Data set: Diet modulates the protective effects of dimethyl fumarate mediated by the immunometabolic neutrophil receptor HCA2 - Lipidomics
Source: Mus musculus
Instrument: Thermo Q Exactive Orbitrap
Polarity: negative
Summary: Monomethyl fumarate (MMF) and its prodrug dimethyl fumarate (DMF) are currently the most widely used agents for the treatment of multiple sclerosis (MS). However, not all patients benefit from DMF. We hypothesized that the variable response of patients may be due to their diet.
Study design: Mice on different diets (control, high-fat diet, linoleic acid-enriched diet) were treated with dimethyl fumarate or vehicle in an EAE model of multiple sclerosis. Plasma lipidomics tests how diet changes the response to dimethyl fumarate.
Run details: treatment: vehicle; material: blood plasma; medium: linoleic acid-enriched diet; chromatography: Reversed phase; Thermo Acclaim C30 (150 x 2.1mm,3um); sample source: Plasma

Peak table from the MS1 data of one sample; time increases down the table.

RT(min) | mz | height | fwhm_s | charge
0.31 | 483.798 | 5.2e4 | 10 | -
1.21 | 1563.847 | 5.2e5 | 13 | 1
1.21 | 510.880 | 4.5e5 | 5 | -
1.21 | 578.867 | 4.3e5 | 8 | -
1.21 | 526.853 | 3.0e5 | 10 | -
1.21 | 1651.897 | 2.5e5 | 12 | 1
1.21 | 588.896 | 2.5e5 | 12 | -
1.21 | 1695.921 | 2.4e5 | 14 | 1
1.21 | 536.886 | 1.3e5 | 13 | -
1.25 | 1519.821 | 5.9e5 | 10 | 1
1.25 | 1475.795 | 5.5e5 | 13 | 1
1.25 | 1431.769 | 5.1e5 | 13 | 1
1.25 | 472.763 | 5.0e5 | 6 | -
1.25 | 1387.742 | 4.8e5 | 13 | 1
1.25 | 568.838 | 4.3e5 | 8 | -
1.25 | 1343.716 | 4.2e5 | 13 | -
1.25 | 1299.690 | 4.1e5 | 16 | 1
1.25 | 490.822 | 3.8e5 | 8 | -
1.25 | 1607.869 | 3.8e5 | 13 | 1
1.25 | 538.663 | 3.4e5 | 6 | -
1.25 | 480.794 | 3.2e5 | 6 | -
1.25 | 1255.664 | 3.0e5 | 13 | -
1.25 | 554.727 | 2.5e5 | 6 | -
1.25 | 538.753 | 2.5e5 | 6 | -
1.25 | 359.119 | 2.3e5 | 10 | -
1.25 | 480.705 | 2.3e5 | 9 | -
1.25 | 548.692 | 2.2e5 | 9 | -
1.25 | 524.895 | 2.0e5 | 8 | -
1.25 | 1167.610 | 2.0e5 | 10 | -
1.25 | 544.878 | 1.6e5 | 9 | -
1.25 | 411.060 | 1.1e5 | 16 | -
1.28 | 518.606 | 4.5e5 | 9 | -
1.28 | 828.368 | 4.3e5 | 7 | -
1.28 | 268.800 | 2.8e5 | 9 | -
1.28 | 270.797 | 2.6e5 | 9 | -
1.28 | 500.635 | 2.6e5 | 9 | -
1.28 | 1211.638 | 2.3e5 | 10 | 1
1.28 | 500.762 | 1.5e5 | 9 | -
1.28 | 486.920 | 1.4e5 | 9 | -
1.32 | 395.096 | 6.0e5 | 11 | -
1.32 | 397.092 | 1.7e5 | 9 | -
1.36 | 315.095 | 8.9e4 | 18 | -
1.41 | 357.029 | 8.4e5 | 8 | 1
1.41 | 398.101 | 3.9e5 | 11 | -
1.41 | 373.003 | 3.5e5 | 19 | -
1.41 | 419.000 | 2.6e5 | 8 | -
1.41 | 316.044 | 1.7e5 | 40 | -
1.41 | 277.073 | 1.5e5 | 8 | -
1.45 | 351.021 | 4.0e5 | 13 | -
1.45 | 366.985 | 3.3e5 | 13 | -
1.45 | 361.202 | 3.1e5 | 11 | -
1.45 | 496.274 | 2.7e5 | 11 | -
1.45 | 352.997 | 1.5e5 | 13 | -
1.45 | 368.984 | 1.4e5 | 15 | -
1.45 | 269.075 | 1.4e5 | 11 | -
1.45 | 311.020 | 1.3e5 | 8 | -
1.50 | 439.246 | 7.6e5 | 10 | 1
1.50 | 347.003 | 4.7e5 | 19 | -
1.50 | 449.276 | 4.7e5 | 12 | -
1.50 | 279.127 | 3.8e5 | 10 | -
1.50 | 273.073 | 2.5e5 | 12 | -
1.50 | 348.998 | 1.8e5 | 12 | -
1.50 | 621.122 | 1.2e5 | 10 | -
1.50 | 283.024 | 9.7e4 | 15 | -
1.54 | 283.155 | 3.1e5 | 21 | 1
1.54 | 403.270 | 1.6e5 | 9 | -
1.54 | 643.105 | 1.4e5 | 16 | -
1.54 | 753.021 | 1.4e5 | 9 | -
1.54 | 725.024 | 1.4e5 | 20 | -
1.54 | 327.217 | 1.1e5 | 22 | -
1.54 | 483.152 | 9.8e4 | 10 | -
1.54 | 627.138 | 9.8e4 | 18 | -
1.54 | 762.982 | 9.4e4 | 13 | -
1.54 | 256.015 | 7.4e4 | 22 | -
1.58 | 498.289 | 9.7e5 | 12 | 1
1.58 | 331.191 | 3.1e5 | 9 | -
1.58 | 453.286 | 2.9e5 | 11 | -
1.58 | 709.053 | 1.6e5 | 17 | -
1.58 | 556.326 | 1.4e5 | 8 | -
1.58 | 747.008 | 1.3e5 | 15 | -
1.58 | 681.057 | 1.2e5 | 14 | -
1.58 | 693.084 | 1.1e5 | 13 | -
1.58 | 346.055 | 9.8e4 | 24 | -
1.61 | 267.160 | 6.9e5 | 15 | -
1.61 | 497.167 | 5.8e5 | 15 | -
1.61 | 300.005 | 4.9e5 | 43 | -
1.61 | 365.023 | 4.3e5 | 11 | -
1.61 | 405.264 | 3.1e5 | 11 | -
1.61 | 665.088 | 2.7e5 | 20 | -
1.61 | 419.079 | 2.5e5 | 11 | -
1.61 | 687.071 | 2.4e5 | 16 | -
1.61 | 367.020 | 1.9e5 | 11 | -
1.61 | 649.120 | 1.7e5 | 17 | -
1.61 | 605.156 | 1.1e5 | 15 | -
1.61 | 335.222 | 7.5e4 | 20 | -
1.61 | 427.169 | 6.6e4 | 11 | -
1.65 | 315.041 | 7.7e5 | 55 | -
1.65 | 309.040 | 2.4e5 | 11 | -
1.65 | 323.222 | 1.1e5 | 21 | -
1.65 | 703.040 | 1.0e5 | 32 | -
1.65 | 740.994 | 6.1e4 | 17 | -
1.68 | 395.243 | 4.5e5 | 10 | -
1.68 | 431.220 | 1.9e5 | 10 | -
1.68 | 309.171 | 1.3e5 | 12 | -
1.68 | 582.341 | 9.7e4 | 15 | -
1.68 | 511.182 | 8.2e4 | 13 | -
1.68 | 451.270 | 7.3e4 | 9 | -
1.68 | 718.003 | 4.8e4 | 21 | -
1.72 | 341.999 | 4.6e5 | 42 | 1
1.72 | 313.238 | 2.6e5 | 22 | -
1.72 | 293.176 | 2.5e5 | 19 | 1
1.72 | 491.338 | 2.3e5 | 13 | 1
1.72 | 311.222 | 2.1e5 | 20 | -
1.72 | 306.174 | 2.1e5 | 9 | -
1.72 | 257.176 | 1.2e5 | 13 | -
1.72 | 658.068 | 9.6e4 | 34 | -
1.72 | 449.327 | 8.9e4 | 21 | -
1.72 | 438.213 | 8.5e4 | 7 | -
1.72 | 351.217 | 7.7e4 | 24 | -
1.72 | 433.217 | 6.5e4 | 10 | -
1.72 | 301.008 | 6.4e4 | 24 | -
1.72 | 994.123 | 5.8e4 | 12 | -
1.72 | 355.249 | 5.3e4 | 10 | -
1.72 | 683.057 | 4.9e4 | 16 | -
1.72 | 437.244 | 4.5e4 | 9 | -
1.75 | 420.218 | 4.4e5 | 13 | 1
1.75 | 348.233 | 1.3e5 | 13 | -
1.75 | 269.176 | 8.8e4 | 13 | -
1.75 | 680.050 | 8.3e4 | 35 | -
1.75 | 457.213 | 4.9e4 | 9 | -
1.75 | 425.017 | 4.7e4 | 16 | -
1.78 | 552.255 | 2.0e5 | 11 | -
1.78 | 267.114 | 1.5e5 | 10 | -
1.78 | 349.238 | 1.5e5 | 12 | -
1.78 | 281.176 | 1.2e5 | 15 | 1
1.78 | 391.285 | 1.2e5 | 15 | -
1.78 | 474.239 | 1.1e5 | 9 | -
1.78 | 730.354 | 7.4e4 | 8 | -
1.78 | 263.165 | 7.2e4 | 18 | -
1.78 | 590.162 | 7.1e4 | 13 | -
1.78 | 634.152 | 6.8e4 | 11 | -
1.78 | 473.268 | 4.2e4 | 6 | -
1.80 | 528.294 | 2.6e5 | 13 | 1
1.80 | 923.539 | 1.3e5 | 8 | 1
1.80 | 752.335 | 1.1e5 | 11 | -
1.80 | 790.284 | 9.5e4 | 8 | -
1.80 | 478.198 | 9.2e4 | 12 | -
1.80 | 319.191 | 6.5e4 | 12 | -
1.80 | 639.246 | 5.8e4 | 10 | -
1.80 | 568.229 | 5.5e4 | 11 | -
1.82 | 396.215 | 2.8e5 | 11 | -
1.82 | 339.254 | 7.1e4 | 26 | -
1.82 | 774.317 | 5.5e4 | 9 | -
1.82 | 635.156 | 4.9e4 | 9 | -
1.82 | 768.301 | 4.4e4 | 8 | -
1.85 | 325.238 | 8.6e4 | 22 | -
1.85 | 583.256 | 7.9e4 | 12 | -
1.85 | 454.221 | 7.7e4 | 14 | -
1.85 | 696.019 | 7.5e4 | 21 | 1
1.85 | 343.973 | 4.6e4 | 21 | -
1.88 | 283.191 | 1.6e5 | 12 | 1
1.88 | 685.288 | 8.1e4 | 14 | 1
1.88 | 343.062 | 6.9e4 | 10 | -
1.88 | 655.443 | 5.7e4 | 22 | -
1.88 | 314.242 | 5.3e4 | 20 | -
1.90 | 510.284 | 1.4e5 | 14 | -
1.93 | 295.191 | 1.4e5 | 20 | 1
1.93 | 305.031 | 5.0e4 | 9 | -
1.93 | 578.310 | 4.2e4 | 9 | -
1.95 | 277.181 | 1.7e5 | 9 | 1
1.95 | 403.065 | 1.6e5 | 9 | 1
1.95 | 710.979 | 7.9e4 | 38 | -
1.98 | 377.162 | 5.7e4 | 10 | -
1.98 | 350.125 | 5.4e4 | 10 | -
2.00 | 297.153 | 7.5e5 | 13 | 1
2.00 | 377.270 | 4.6e4 | 11 | -
2.03 | 543.258 | 5.4e4 | 11 | -
2.06 | 297.207 | 7.7e4 | 19 | -
2.08 | 485.069 | 2.2e5 | 12 | 1
2.08 | 285.207 | 1.5e5 | 13 | 1
2.11 | 604.326 | 6.0e4 | 16 | -
2.12 | 610.316 | 9.7e4 | 11 | 1
2.16 | 309.207 | 1.6e5 | 26 | -
2.16 | 593.274 | 9.8e4 | 11 | -
2.16 | 550.294 | 8.2e4 | 8 | 1
2.16 | 334.206 | 7.8e4 | 11 | -
2.16 | 560.300 | 5.2e4 | 9 | -
2.16 | 389.270 | 4.5e4 | 8 | -
2.18 | 586.315 | 6.8e5 | 13 | 1
2.18 | 309.174 | 5.6e5 | 12 | 1
2.18 | 526.294 | 2.8e5 | 13 | 1
2.18 | 321.207 | 9.6e4 | 31 | -
2.18 | 419.280 | 7.7e4 | 9 | -
2.18 | 307.191 | 7.3e4 | 47 | -
2.18 | 580.325 | 5.4e4 | 15 | -
2.18 | 321.174 | 4.8e4 | 6 | -
2.18 | 393.172 | 4.6e4 | 8 | -
2.21 | 315.254 | 3.6e5 | 10 | 1
2.21 | 569.273 | 1.7e5 | 13 | 1
2.21 | 501.301 | 1.7e5 | 12 | -
2.21 | 323.169 | 4.2e4 | 21 | -
2.25 | 643.289 | 1.9e5 | 14 | 1
2.25 | 536.299 | 1.3e5 | 17 | -
2.25 | 323.222 | 1.2e5 | 21 | -
2.25 | 455.241 | 1.0e5 | 12 | -
2.25 | 780.367 | 9.0e4 | 10 | -
2.25 | 379.156 | 6.8e4 | 10 | -
2.25 | 498.263 | 6.7e4 | 13 | -
2.28 | 580.286 | 6.3e5 | 13 | 1
2.28 | 311.222 | 3.9e5 | 13 | 1
2.28 | 1029.616 | 2.6e5 | 9 | -
2.28 | 811.296 | 2.3e5 | 11 | -
2.28 | 778.469 | 1.8e5 | 9 | 1
2.28 | 630.301 | 1.8e5 | 9 | -
2.28 | 502.271 | 1.8e5 | 9 | -
2.28 | 570.257 | 7.9e4 | 7 | -
2.28 | 476.278 | 7.7e4 | 10 | -
2.28 | 732.236 | 5.6e4 | 7 | -
2.33 | 979.601 | 8.3e5 | 11 | 1
2.33 | 1086.589 | 2.4e5 | 9 | -
2.33 | 648.274 | 2.3e5 | 11 | 1
2.33 | 277.217 | 1.4e5 | 11 | -
2.33 | 761.506 | 1.3e5 | 13 | -
2.33 | 624.312 | 1.1e5 | 9 | -
2.33 | 687.276 | 1.1e5 | 11 | -
2.37 | 595.288 | 1.0e6 | 13 | 1
2.37 | 391.285 | 9.9e5 | 12 | 1
2.37 | 1005.616 | 8.1e5 | 12 | 1
2.37 | 353.200 | 5.2e5 | 12 | -
2.37 | 1079.631 | 4.0e5 | 10 | -
2.37 | 421.226 | 2.0e5 | 9 | -
2.37 | 606.341 | 1.1e5 | 13 | -
2.37 | 335.222 | 9.4e4 | 14 | -
2.39 | 606.302 | 6.5e5 | 10 | 1
2.39 | 1055.632 | 3.7e5 | 7 | -
2.39 | 253.217 | 3.1e5 | 13 | -
2.39 | 424.247 | 2.8e5 | 10 | -
2.39 | 339.199 | 1.7e5 | 17 | -
2.45 | 582.340 | 6.6e5 | 16 | 1
2.45 | 680.317 | 4.6e5 | 10 | -
2.45 | 397.226 | 4.3e5 | 13 | -
2.45 | 656.356 | 4.1e5 | 10 | -
2.49 | 556.324 | 8.7e5 | 17 | -
2.49 | 327.232 | 7.2e5 | 10 | -
2.54 | 656.317 | 1.1e6 | 12 | -
2.54 | 293.178 | 7.8e5 | 11 | -
2.54 | 508.267 | 5.9e5 | 11 | -
2.54 | 529.331 | 3.0e5 | 21 | -
2.54 | 344.004 | 2.5e5 | 16 | -
2.59 | 632.356 | 1.0e6 | 15 | -
2.59 | 602.345 | 5.3e5 | 17 | -
2.63 | 554.301 | 8.2e5 | 12 | -
2.63 | 1694.977 | 7.9e5 | 14 | 1
2.63 | 844.516 | 6.9e5 | 10 | 1
2.66 | 2191.312 | 1.0e6 | 10 | -
2.66 | 1538.939 | 8.4e5 | 8 | -
2.66 | 1540.945 | 5.7e5 | 10 | -
2.66 | 1073.633 | 4.8e5 | 8 | -
2.66 | 1167.618 | 3.9e5 | 19 | -
2.71 | 1077.616 | 7.4e5 | 10 | -
2.71 | 1127.688 | 6.8e5 | 12 | -
2.71 | 863.327 | 4.6e5 | 19 | -
2.71 | 466.292 | 3.2e5 | 16 | -
2.73 | 1110.678 | 1.0e6 | 34 | -
2.73 | 1219.634 | 7.4e5 | 21 | 1
2.76 | 700.305 | 5.6e5 | 8 | -
2.76 | 1177.663 | 5.3e5 | 22 | -
2.76 | 1134.681 | 3.0e5 | 13 | -
2.80 | 571.288 | 1.0e6 | 10 | 1
2.80 | 405.189 | 1.3e5 | 12 | -
2.84 | 492.309 | 8.0e5 | 13 | -
2.84 | 1127.647 | 4.5e5 | 9 | -
2.87 | 1203.679 | 3.7e5 | 10 | -
2.87 | 1178.667 | 3.5e5 | 11 | -
2.91 | 658.333 | 9.4e5 | 12 | 1
2.91 | 1159.693 | 7.2e5 | 10 | 1
2.91 | 634.371 | 6.8e5 | 22 | 1
2.91 | 1650.001 | 5.6e5 | 12 | -
2.91 | 1631.020 | 4.9e5 | 10 | -
2.91 | 1221.650 | 4.6e5 | 10 | 1
2.91 | 329.248 | 3.4e5 | 12 | -
2.91 | 1655.022 | 2.9e5 | 10 | 1
2.91 | 1673.997 | 2.5e5 | 13 | -
2.91 | 580.317 | 2.3e5 | 10 | -
2.91 | 361.163 | 1.5e5 | 14 | -
2.96 | 401.086 | 9.6e5 | 10 | -
2.96 | 329.046 | 4.8e5 | 10 | -
2.96 | 682.333 | 2.2e5 | 10 | -
2.96 | 839.328 | 1.7e5 | 10 | -
3.00 | 584.299 | 6.7e5 | 12 | -
3.07 | 1171.637 | 5.4e5 | 20 | -
3.07 | 516.332 | 3.5e5 | 12 | -
3.11 | 530.304 | 9.1e5 | 22 | -
3.11 | 1624.994 | 8.1e5 | 12 | 1
3.11 | 481.256 | 7.3e5 | 12 | -
3.16 | 509.287 | 8.4e5 | 12 | -
3.20 | 1607.023 | 1.1e6 | 17 | 1
3.20 | 616.362 | 8.9e5 | 12 | -
3.24 | 288.292 | 9.8e5 | 23 | -
3.24 | 512.362 | 7.7e5 | 14 | -
3.24 | 1495.972 | 6.6e5 | 9 | -
3.24 | 1023.642 | 5.0e5 | 9 | -
3.24 | 1635.047 | 4.9e5 | 11 | -
3.28 | 560.298 | 9.9e5 | 24 | -
3.32 | 556.317 | 9.5e5 | 14 | -
3.32 | 1746.018 | 6.5e5 | 9 | -
3.39 | 1223.666 | 9.6e5 | 12 | 1
3.39 | 702.320 | 6.2e5 | 15 | 1
3.39 | 1291.655 | 4.5e5 | 8 | -
3.39 | 585.360 | 2.7e5 | 8 | -
3.43 | 1971.199 | 3.4e5 | 13 | -
3.43 | 2015.224 | 3.3e5 | 15 | -
3.43 | 1114.713 | 3.3e5 | 13 | -
3.43 | 524.335 | 3.2e5 | 11 | 1
3.43 | 1181.697 | 2.2e5 | 11 | 1
3.43 | 2058.245 | 2.1e5 | 11 | 1
3.43 | 770.309 | 2.0e5 | 14 | -
3.43 | 608.318 | 1.6e5 | 11 | -
3.48 | 653.406 | 5.8e5 | 8 | 1
3.48 | 1926.173 | 4.8e5 | 15 | 1
3.48 | 1882.145 | 4.7e5 | 16 | 1
3.48 | 660.350 | 4.5e5 | 14 | 1
3.48 | 307.264 | 3.8e5 | 16 | 1
3.48 | 464.314 | 2.6e5 | 14 | -
3.48 | 1249.683 | 1.4e5 | 8 | -
3.53 | 1794.095 | 4.6e5 | 19 | 1
3.53 | 1838.121 | 4.5e5 | 16 | 1
3.53 | 728.337 | 2.1e5 | 17 | 1
3.53 | 701.427 | 1.8e5 | 11 | -
3.53 | 745.453 | 1.4e5 | 11 | -
3.53 | 796.325 | 7.9e4 | 11 | -
3.53 | 344.005 | 5.8e4 | 28 | -
3.53 | 864.312 | 4.6e4 | 14 | -
3.57 | 1706.045 | 4.2e5 | 17 | 1
3.57 | 1750.070 | 4.2e5 | 19 | 1
3.57 | 1662.018 | 3.5e5 | 17 | 1
3.57 | 594.339 | 1.1e5 | 11 | -
3.57 | 410.270 | 8.4e4 | 11 | -
3.62 | 494.325 | 9.4e5 | 14 | 1
3.62 | 436.283 | 6.6e5 | 14 | 1
3.62 | 1617.991 | 2.8e5 | 17 | 1
3.62 | 622.334 | 1.2e5 | 20 | 1
3.62 | 463.291 | 1.0e5 | 17 | -
3.62 | 1161.526 | 8.7e4 | 14 | 1
3.62 | 1135.511 | 8.6e4 | 17 | 1
3.62 | 1203.499 | 7.3e4 | 14 | 1
3.62 | 1123.510 | 7.0e4 | 11 | -
3.62 | 690.321 | 6.8e4 | 11 | -
3.62 | 453.262 | 4.7e4 | 11 | -
3.62 | 1109.495 | 4.5e4 | 11 | 1
3.66 | 674.220 | 3.3e5 | 22 | 1
3.66 | 1573.965 | 2.4e5 | 14 | 1
3.66 | 568.177 | 2.0e5 | 22 | 1
3.66 | 1227.335 | 1.8e5 | 18 | 1
3.66 | 1529.940 | 1.6e5 | 16 | 1
3.66 | 494.289 | 1.5e5 | 11 | -
3.66 | 540.162 | 1.4e5 | 22 | 1
3.66 | 1247.338 | 1.3e5 | 14 | 1
3.66 | 344.998 | 1.2e5 | 30 | -
3.66 | 650.139 | 1.2e5 | 18 | 1
3.66 | 269.248 | 1.2e5 | 16 | -
3.66 | 732.132 | 1.1e5 | 14 | 1
3.66 | 959.166 | 8.6e4 | 16 | 1
3.66 | 726.177 | 7.1e4 | 14 | -
3.66 | 1252.316 | 6.5e4 | 11 | -
3.66 | 696.202 | 6.2e4 | 11 | -
3.66 | 680.155 | 5.8e4 | 14 | -
3.66 | 511.158 | 5.3e4 | 14 | -
3.66 | 1275.337 | 5.3e4 | 14 | 1
3.66 | 812.108 | 5.1e4 | 11 | -
3.66 | 1441.889 | 5.0e4 | 19 | 1
3.71 | 492.346 | 1.0e6 | 13 | 1
3.71 | 552.367 | 8.6e5 | 13 | 1
3.71 | 682.150 | 7.8e5 | 16 | 1
3.71 | 750.137 | 5.2e5 | 16 | 1
3.71 | 674.184 | 3.9e5 | 20 | 1
3.71 | 658.173 | 2.4e5 | 20 | 1
3.71 | 504.309 | 2.3e5 | 31 | -
3.71 | 1289.388 | 2.2e5 | 16 | 1
3.71 | 818.125 | 1.8e5 | 16 | 1
3.71 | 636.144 | 1.5e5 | 20 | 1
3.71 | 672.121 | 1.5e5 | 18 | 1
3.71 | 624.144 | 1.4e5 | 16 | 1
3.71 | 438.299 | 1.4e5 | 11 | -
3.71 | 886.112 | 1.4e5 | 14 | 1
3.71 | 1485.914 | 1.2e5 | 14 | 1
3.71 | 466.294 | 1.2e5 | 11 | -
3.71 | 692.132 | 1.1e5 | 14 | -
3.71 | 1245.326 | 1.1e5 | 18 | 1
3.71 | 676.163 | 1.0e5 | 25 | 1
3.71 | 600.167 | 1.0e5 | 22 | 1
3.71 | 585.159 | 9.6e4 | 22 | -
3.71 | 632.173 | 9.5e4 | 18 | 1
3.71 | 981.147 | 9.0e4 | 14 | 1
3.71 | 526.182 | 8.2e4 | 18 | -
3.71 | 744.121 | 7.4e4 | 14 | -
3.71 | 764.153 | 7.1e4 | 14 | -
3.71 | 630.156 | 6.4e4 | 20 | -
3.71 | 540.366 | 6.2e4 | 11 | -
3.71 | 728.156 | 6.1e4 | 18 | -
